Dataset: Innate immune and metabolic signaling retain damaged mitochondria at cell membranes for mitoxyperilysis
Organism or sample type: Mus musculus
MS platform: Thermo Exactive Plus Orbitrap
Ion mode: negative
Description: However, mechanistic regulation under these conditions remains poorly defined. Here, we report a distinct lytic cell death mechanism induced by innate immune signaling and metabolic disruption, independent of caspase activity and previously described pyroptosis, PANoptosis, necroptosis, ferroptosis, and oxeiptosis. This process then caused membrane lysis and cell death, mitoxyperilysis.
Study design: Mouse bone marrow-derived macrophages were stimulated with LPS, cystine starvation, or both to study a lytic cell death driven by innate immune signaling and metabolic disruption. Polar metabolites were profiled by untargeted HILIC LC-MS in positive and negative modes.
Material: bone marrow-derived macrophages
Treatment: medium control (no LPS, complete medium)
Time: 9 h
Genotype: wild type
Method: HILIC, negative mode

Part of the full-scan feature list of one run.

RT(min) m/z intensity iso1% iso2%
22.50 271.0810 1.2e5 - -
22.50 146.0954 1.2e5 - -
22.50 203.0569 1.1e5 - -
22.50 127.8973 1.0e5 - -
22.50 287.0447 8.5e4 - -
22.50 347.2159 7.8e4 - -
22.50 289.0451 6.6e4 - -
22.50 187.1200 5.7e4 - -
22.50 383.1928 5.3e4 - -
22.50 168.0432 4.9e4 - -
22.50 323.0556 4.8e4 - -
22.50 233.0599 4.3e4 - -
22.50 521.3271 4.3e4 - -
22.50 287.9940 4.2e4 - -
22.50 557.3049 3.6e4 - -
22.54 307.1509 4.1e5 - -
22.58 72.9928 5.8e5 - -
22.58 85.0042 4.1e5 - -
22.58 90.0195 8.4e4 - -
22.58 103.0037 7.7e4 - -
22.58 188.9492 5.7e4 - -
22.67 78.9588 8.7e5 - -
22.67 123.9021 7.1e5 - -
22.67 125.9002 2.9e5 - -
22.67 535.6460 2.1e5 - -
22.67 125.8992 1.8e5 - -
22.67 112.0517 9.1e4 - -
22.67 178.9727 7.2e4 - -
22.67 71.0135 7.0e4 - -
22.67 147.9465 5.6e4 - -
22.67 220.9708 4.9e4 - -
22.67 114.9363 4.8e4 - -
22.67 136.8620 4.8e4 - -
22.71 132.0567 4.0e4 - -
22.75 132.8679 1.1e6 - -
22.75 134.8652 8.7e5 - -
22.75 106.0411 5.5e5 - -
22.75 136.8631 2.5e5 - -
22.75 91.0301 2.0e5 - -
22.75 223.7983 8.1e4 - -
22.75 221.8004 6.7e4 - -
22.75 359.1225 5.7e4 - -
22.75 139.0513 4.8e4 - -
22.79 421.1228 1.8e5 - -
22.79 405.1490 1.4e5 - -
22.79 443.1046 6.2e4 - -
22.83 117.0194 6.5e5 - -
22.83 88.9879 2.5e5 - -
22.83 583.1759 5.2e4 - -
22.83 567.2025 4.2e4 - -
22.83 162.8934 4.1e4 - -
22.96 109.0408 5.0e5 - -
22.96 148.0517 7.9e4 - -
22.96 124.0516 5.4e4 - -
23.00 122.0360 1.6e5 - -
23.00 134.0360 1.0e5 - -
23.00 121.0407 8.2e4 - -
23.00 235.9735 7.7e4 - -
23.00 119.0250 3.7e4 - -
23.00 130.0410 3.7e4 - -
23.08 140.0466 5.3e4 - -
23.12 136.0516 1.3e5 - -
23.12 152.0466 6.0e4 - -
23.12 164.0466 4.9e4 - -
23.12 112.0404 4.2e4 - -
23.17 231.9785 8.0e5 - -
23.17 235.9790 9.9e4 - -
23.17 238.9686 9.1e4 - -
23.17 208.9309 6.1e4 12 67
23.17 233.9758 5.3e4 - -
23.17 314.9783 4.4e4 - -
23.21 236.9712 7.7e5 - -
23.21 230.9800 2.2e5 - -
23.21 210.9100 1.3e5 - -
23.21 127.0513 6.9e4 - -
23.21 188.9855 5.3e4 - -
23.21 138.0309 4.4e4 - -
23.21 212.9103 4.4e4 - -
23.25 88.9879 2.7e5 - -
23.25 134.8661 7.1e4 - -
23.25 103.9990 6.6e4 - -
23.33 86.0246 3.9e5 - -
23.33 113.0357 2.7e5 - -
23.33 95.0251 2.4e5 - -
23.33 92.0253 2.4e5 - -
23.33 97.0407 2.3e5 - -
23.33 107.0251 2.1e5 - -
23.33 82.0296 1.9e5 - -
23.33 125.0357 1.8e5 - -
23.33 65.0141 1.6e5 - -
23.33 99.0200 1.6e5 - -
23.33 65.9981 1.5e5 - -
23.33 137.0357 9.6e4 - -
23.33 108.0204 9.1e4 - -
23.33 110.0360 5.7e4 - -
23.33 155.0462 5.3e4 - -
23.33 123.0200 4.9e4 - -
23.33 87.0198 4.1e4 - -
23.33 110.0247 3.9e4 - -
23.33 115.0513 3.7e4 - -
23.54 267.9449 4.7e4 - -
23.58 129.0306 5.8e4 - -
23.63 96.0091 3.7e5 - -
23.63 84.0089 2.6e5 - -
23.63 111.0200 2.1e5 - -
23.63 100.0040 2.0e5 - -
23.63 102.0197 2.0e5 - -
23.63 99.0281 9.5e4 - -
23.63 69.0090 8.4e4 - -
23.63 112.0040 8.3e4 - -
23.63 141.0305 6.1e4 - -
23.63 153.0306 3.7e4 - -
23.71 162.8391 1.5e5 - -
23.71 160.8421 1.4e5 - -
23.71 164.8361 3.9e4 - -
23.92 132.0303 1.9e5 - -
23.96 174.9470 2.5e5 - -
24.00 115.0036 4.5e4 - -
24.09 88.0039 2.1e5 - -
24.09 130.0145 5.7e4 - -
24.13 114.0197 3.4e5 3 -
24.13 82.9539 6.7e4 - -
24.59 89.0243 6.2e5 - -
24.63 208.9346 4.7e4 - -
25.09 115.0037 5.3e4 - -
25.18 87.0450 1.8e5 - -
25.22 94.9806 2.4e5 - -
25.22 76.0118 1.7e5 - -
25.26 96.0091 3.1e5 - -
25.26 103.0037 1.9e5 - -
25.89 684.2741 1.4e5 - -
26.02 145.0506 5.0e4 - -
26.06 683.2705 5.0e5 - -
26.44 115.0037 4.4e4 - -
26.94 101.0244 1.9e5 - -
27.78 236.9922 1.2e6 10 -
27.78 156.9993 2.6e5 4 11
27.78 217.0202 1.1e5 - -
27.78 345.0346 4.9e4 - -
27.78 178.9602 4.5e4 - -
27.78 159.0149 4.4e4 - -
27.82 343.0371 1.9e5 - -
27.82 283.0283 1.0e5 - -
27.82 176.9810 8.8e4 12 -
27.82 174.0020 8.1e4 - -
27.82 157.0356 5.3e4 - -
27.82 233.0150 4.4e4 - -
27.82 380.0046 4.3e4 - -
27.82 170.9786 4.3e4 - -
27.82 332.9764 4.0e4 - -
27.86 381.0013 5.3e4 - -
27.86 374.9870 5.1e4 20 -
27.86 301.0264 3.7e4 32 -
27.98 187.0099 2.6e5 10 -
27.98 215.0048 6.1e4 - -
27.98 410.9537 5.8e4 - -
28.02 379.0039 1.6e5 - -
28.07 254.9482 1.7e5 16 18
28.07 238.9895 1.6e5 - -
28.07 344.0378 3.9e4 18 -
28.11 172.9942 7.8e4 - -
28.15 203.0294 1.6e5 - -
29.11 202.0286 2.4e5 - -
29.69 359.0147 8.5e4 - -
29.99 99.0087 7.7e4 - -
30.11 174.9925 2.5e5 - -
30.11 390.9646 5.5e4 - -
30.15 192.9585 4.6e4 - -
30.28 220.9958 8.9e4 - -
30.32 189.9796 6.3e4 - -
30.49 202.9874 1.1e5 - -
30.49 299.0059 5.2e4 - -
30.53 232.9975 1.1e5 - -
30.65 219.0071 4.5e4 - -
30.82 218.0064 3.1e5 - -
30.82 374.9923 7.0e4 - -
31.53 208.9346 4.0e4 - -
31.57 91.0036 7.7e4 - -
31.91 134.8661 6.6e4 - -
32.37 115.0036 4.1e4 - -
33.33 115.0036 4.2e4 - -
34.04 115.0036 4.5e4 - -
34.21 136.8631 1.1e5 - -
34.46 115.0036 4.0e4 - -
34.63 162.8392 7.3e5 - -
34.63 160.8422 7.3e5 - -
34.63 164.8361 1.9e5 - -
34.63 116.9725 4.8e4 - -
34.63 257.8190 4.5e4 - -
34.63 255.8219 4.1e4 - -
34.75 174.9699 4.4e4 - -
34.84 115.0037 4.4e4 - -
35.30 134.8661 7.7e4 - -
35.34 188.9492 1.2e5 - -
35.51 115.0036 4.3e4 - -
35.67 204.9440 3.8e4 - -
36.14 115.0036 3.8e4 - -
36.30 118.0227 4.6e4 - -
36.35 103.0401 7.4e4 - -
36.39 207.9675 1.1e5 - -
36.39 115.0036 4.2e4 - -
36.64 249.9780 3.3e5 - -
36.64 218.9596 4.6e4 - -
36.81 88.9879 5.8e5 2 -
37.48 115.0036 3.9e4 - -
37.98 83.0500 3.8e4 - -
38.27 149.0091 7.1e4 - -
38.32 103.9990 1.6e5 - -
38.57 115.0037 4.4e4 - -
38.61 88.9879 5.4e5 - -
38.78 117.0557 6.0e4 - -
39.07 115.0037 4.4e4 - -
39.66 268.9420 6.6e5 - -
39.70 115.0036 5.2e4 - -
39.78 287.9940 6.8e4 - -
40.16 88.9879 5.4e5 - -
40.33 143.0714 2.2e5 - -
40.33 115.0037 4.2e4 - -
40.50 129.0558 3.4e5 - -
40.50 99.0088 7.9e4 - -
40.50 77.0127 5.0e4 - -
40.71 115.0037 4.7e4 - -
41.08 115.0037 5.1e4 - -
41.29 99.0088 7.2e4 - -
41.38 226.9315 8.3e4 - -
41.38 115.0036 3.9e4 - -
41.59 115.0401 4.3e5 - -
41.59 101.0244 2.1e5 - -
41.59 76.0118 2.0e5 - -
41.59 105.0193 6.0e4 - -
41.71 132.9963 3.7e4 - -
41.76 103.0149 4.4e4 - -
41.80 189.9570 7.7e4 - -
41.80 245.9834 4.7e4 - -
41.84 236.1054 8.7e5 - -
41.84 221.1547 6.1e5 11 -
41.84 251.0958 4.5e5 - -
41.84 220.1467 1.7e5 - -
41.84 76.9877 1.5e5 - -
41.84 304.9088 1.4e5 - -
41.84 208.9210 9.7e4 - -
41.84 327.1812 7.0e4 - -
41.84 239.1287 5.4e4 - -
41.84 267.9340 4.4e4 - -
41.88 85.0042 1.2e6 1 23
41.88 157.1235 7.3e5 6 -
41.88 74.0244 5.5e5 - -
41.88 90.0195 3.4e5 - -
41.88 96.0091 3.3e5 - -
41.88 102.0197 2.2e5 - -
41.88 116.0354 2.1e5 - -
41.88 88.0039 2.0e5 - -
41.88 100.0040 1.7e5 - -
41.88 125.8993 1.6e5 - -
41.88 363.2211 1.2e5 - -
41.88 227.1652 8.1e4 - -
41.88 329.2332 8.1e4 - -
41.88 215.1652 5.9e4 - -
41.88 291.1599 5.1e4 - -
41.88 229.1807 5.1e4 - -
41.88 115.0149 3.8e4 - -
41.92 171.1392 9.3e5 7 -
41.92 86.0246 6.5e5 - -
41.92 113.0357 4.3e5 - -
41.92 84.0089 3.0e5 - -
41.92 111.0201 2.9e5 - -
41.92 185.1547 2.6e5 - -
41.92 99.0200 2.0e5 - -
41.92 72.0087 1.5e5 - -
41.92 69.0090 1.0e5 - -
41.92 241.1808 1.0e5 - -
41.92 255.1965 8.1e4 - -
41.92 123.0200 7.3e4 - -
41.92 129.0306 7.0e4 - -
41.92 141.0305 7.0e4 - -
41.92 213.1496 6.9e4 - -
41.92 155.0463 6.1e4 - -
41.92 285.2069 6.1e4 - -
41.92 87.0199 4.9e4 - -
41.92 283.1913 4.5e4 - -
41.92 131.0462 4.0e4 - -
41.92 143.0461 4.0e4 - -
41.92 161.8941 3.6e4 - -
41.96 109.0408 7.8e5 - -
41.96 172.9580 6.4e5 - -
41.96 269.2121 4.2e5 13 -
41.96 97.0408 3.9e5 - -
41.96 95.0251 3.9e5 - -
41.96 92.0254 3.7e5 - -
41.96 271.2277 3.3e5 - -
41.96 91.0301 3.0e5 - -
41.96 82.0296 2.8e5 - -
41.96 107.0251 2.6e5 - -
41.96 125.0357 2.5e5 - -
41.96 65.0141 2.5e5 - -
41.96 154.9475 2.3e5 - -
41.96 65.9981 2.1e5 - -
41.96 136.0517 2.0e5 - -
41.96 313.2384 1.8e5 - -
41.96 122.0360 1.8e5 - -
41.96 137.0356 1.4e5 - -
41.96 243.1963 1.3e5 - -
41.96 134.0361 1.3e5 - -
41.96 121.0408 1.2e5 - -
41.96 108.0204 1.1e5 - -
41.96 138.0197 1.0e5 - -
41.96 127.0513 1.0e5 - -
41.96 315.2540 1.0e5 - -
41.96 162.8935 9.9e4 - -
41.96 391.2162 8.8e4 - -
41.96 140.0466 8.2e4 - -
41.96 152.0466 7.8e4 - -
41.96 110.0360 7.3e4 - -
41.96 101.0356 7.2e4 - -
41.96 277.1443 7.1e4 - -
41.96 139.0513 7.0e4 - -
41.96 115.0513 7.0e4 - -
41.96 311.2227 6.9e4 - -
41.96 283.2278 6.3e4 - -
41.96 164.0466 5.4e4 - -
41.96 138.0309 5.4e4 - -
41.96 110.0248 5.2e4 - -
41.96 112.0405 5.2e4 - -
41.96 174.9547 4.6e4 - -
41.96 150.0311 4.1e4 - -
41.96 197.1547 4.1e4 - -
41.96 119.0250 3.9e4 - -
42.00 325.1844 7.6e5 - -
42.00 106.0411 7.0e5 - -
42.00 297.2436 6.4e5 15 -
42.00 213.1861 6.0e5 11 -
42.00 265.1478 5.4e5 - -
42.00 114.9364 5.0e5 - -
42.00 377.2369 2.5e5 - -
42.00 299.2591 2.3e5 14 -
42.00 116.9346 2.2e5 - -
42.00 297.1530 2.0e5 - -
42.00 295.2277 1.6e5 - -
42.00 148.0517 1.2e5 - -
42.00 239.9699 9.8e4 - -
42.00 124.0517 8.6e4 - -
42.00 130.0411 7.3e4 - -
42.00 311.2590 6.0e4 - -
42.00 232.9246 5.5e4 - -
42.00 132.0568 5.0e4 - -
42.00 239.2017 4.9e4 - -
42.00 123.0564 4.8e4 - -
42.00 241.9681 4.4e4 - -
42.00 150.0673 4.4e4 - -
42.00 120.0567 4.3e4 - -
42.00 369.3011 3.9e4 - -
42.00 339.2904 3.9e4 - -
42.00 166.0622 3.9e4 - -
42.00 351.1118 3.8e4 - -
42.05 265.0748 9.3e5 8 -
42.05 416.0222 8.9e5 - -
42.05 241.2174 8.4e5 11 -
42.05 166.9838 8.0e5 - -
42.05 281.2485 4.9e5 14 -
42.05 339.2001 4.4e5 - -
42.05 253.2172 2.1e5 - -
42.05 151.0401 1.2e5 - -
42.05 239.0596 1.2e5 - -
42.05 341.2698 1.1e5 - -
42.05 227.0048 9.8e4 - -
42.05 351.2209 8.7e4 - -
42.05 473.2825 7.6e4 - -
42.05 267.2327 7.4e4 - -
42.05 250.1447 6.0e4 - -
42.05 167.9833 5.7e4 - -
42.05 325.2748 4.7e4 - -
42.05 266.0742 4.1e4 - -
42.05 182.0573 3.7e4 - -
42.09 269.2484 2.7e5 17 -
42.09 352.2130 2.1e5 - -
42.09 196.9943 2.0e5 - -
42.09 221.1547 1.6e5 - -
42.09 235.1213 1.3e5 - -
42.09 196.9843 1.1e5 - -
42.09 240.8707 7.7e4 - -
42.09 208.0980 6.1e4 - -
42.09 297.2797 5.1e4 - -
42.09 238.8700 4.4e4 - -
42.09 141.0921 4.3e4 - -
42.09 168.9806 3.8e4 - -
42.13 428.8737 6.6e4 - -
42.13 156.8948 5.4e4 - -
42.13 430.8706 5.3e4 - -
42.13 209.1548 4.5e4 - -
42.13 173.9575 4.4e4 - -
42.13 234.8720 4.4e4 - -
42.13 244.8975 4.0e4 - -
42.13 211.1339 3.8e4 - -
42.17 233.1546 3.9e5 12 -
42.17 274.1811 3.9e5 - -
42.17 215.0514 2.0e5 - -
42.17 233.0275 1.3e5 - -
42.17 206.1550 1.1e5 - -
42.17 236.8790 7.6e4 - -
42.17 159.8939 5.7e4 - -
